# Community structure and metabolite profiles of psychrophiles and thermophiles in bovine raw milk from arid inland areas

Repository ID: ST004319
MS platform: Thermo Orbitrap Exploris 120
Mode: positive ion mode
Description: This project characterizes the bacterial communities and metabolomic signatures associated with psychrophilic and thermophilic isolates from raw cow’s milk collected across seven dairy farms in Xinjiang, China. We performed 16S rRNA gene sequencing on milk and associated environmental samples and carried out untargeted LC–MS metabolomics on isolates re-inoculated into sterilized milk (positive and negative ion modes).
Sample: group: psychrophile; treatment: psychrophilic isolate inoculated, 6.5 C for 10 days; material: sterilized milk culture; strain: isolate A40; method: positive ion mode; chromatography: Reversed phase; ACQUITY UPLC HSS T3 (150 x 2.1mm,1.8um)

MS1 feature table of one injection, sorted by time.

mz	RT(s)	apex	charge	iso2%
432.3562	414	1.2e5	-	-
732.6653	414	1.1e5	-	-
111.5220	414	2.2e5	-	-
521.1183	414	2.0e5	-	-
170.1179	414	1.9e5	-	-
326.3426	414	1.8e5	-	-
784.0615	414	1.8e5	-	-
810.5587	414	1.5e5	-	-
138.9955	414	1.5e5	-	-
223.0642	414	1.5e5	-	-
692.5156	414	1.3e5	-	-
778.3579	414	1.3e5	-	-
862.6276	415	1.7e5	-	-
562.1117	415	1.3e5	-	-
279.2520	415	1.0e5	-	-
539.1296	415	2.1e5	-	-
180.9902	415	1.8e5	-	-
848.6087	415	1.6e5	-	-
759.5732	415	1.5e5	-	-
869.5597	415	9.7e4	-	-
766.5305	415	3.4e5	1	-
492.2944	415	2.0e5	-	-
816.7904	415	1.9e5	-	-
668.6564	415	1.8e5	-	-
385.7250	415	1.6e5	-	-
102.1279	415	1.6e5	-	-
129.1025	415	1.0e5	-	-
947.7465	415	2.7e5	-	-
541.1224	415	2.2e5	-	-
972.6969	415	2.1e5	-	-
709.4042	415	1.8e5	-	-
273.2623	415	1.8e5	-	-
853.5976	415	1.7e5	-	-
163.0393	415	1.7e5	-	-
415.3586	415	1.5e5	-	-
116.0708	415	1.4e5	-	-
615.1391	415	1.3e5	-	-
863.6206	416	1.7e5	-	-
257.2675	416	1.4e5	-	-
199.1809	416	1.3e5	-	-
409.2018	416	9.8e4	-	-
537.5363	416	2.2e5	-	-
231.1246	416	2.0e5	-	-
536.4382	416	1.6e5	-	-
316.2854	416	1.2e5	-	-
946.7432	416	3.4e5	-	-
862.0320	416	2.7e5	-	-
376.3218	416	2.5e5	-	-
765.6153	416	1.2e5	-	-
203.1798	416	1.1e5	-	-
542.5150	416	1.0e5	-	-
679.4827	417	2.8e5	-	-
286.2746	417	2.1e5	-	-
780.7734	417	1.7e5	-	-
728.4674	417	1.7e5	-	-
111.9686	417	1.5e5	-	-
334.3113	417	1.5e5	-	-
565.5676	417	1.4e5	-	-
848.8062	417	2.5e5	-	-
557.5308	417	2.5e5	-	-
723.5103	417	2.2e5	-	-
452.4836	417	1.6e5	-	-
577.4090	417	1.6e5	-	-
703.4465	417	1.6e5	-	-
488.4839	417	1.3e5	-	-
683.4345	417	2.8e5	-	-
455.3193	417	2.5e5	-	-
152.9952	417	2.3e5	-	-
954.5451	417	2.2e5	-	-
385.3336	417	2.0e5	-	-
780.9745	417	1.9e5	-	-
778.1575	417	1.9e5	-	-
712.2354	417	1.6e5	-	-
551.4255	417	1.5e5	-	-
691.1574	417	1.6e5	-	-
399.3477	417	1.2e5	-	-
299.2587	418	3.4e5	-	-
381.3525	418	2.8e5	-	-
840.2077	418	2.3e5	-	-
124.0931	418	1.6e5	-	-
794.5662	418	1.4e5	-	-
130.0501	418	1.3e5	-	-
578.5224	418	1.2e5	-	-
354.4101	418	1.1e5	-	-
131.9745	418	2.5e5	-	-
828.6941	418	1.3e5	-	-
769.5646	418	1.2e5	-	-
376.7058	418	2.9e5	-	-
213.1140	418	1.9e5	-	-
870.6675	418	1.3e5	-	-
817.5131	418	1.3e5	-	-
908.5398	418	1.2e5	-	-
363.6980	419	3.1e5	-	-
455.5028	419	1.8e5	-	-
837.7037	419	1.4e5	-	-
397.4242	419	1.2e5	-	-
843.8135	419	2.6e5	-	-
130.5335	419	2.2e5	-	-
865.5266	419	2.1e5	-	-
364.3583	419	2.1e5	-	-
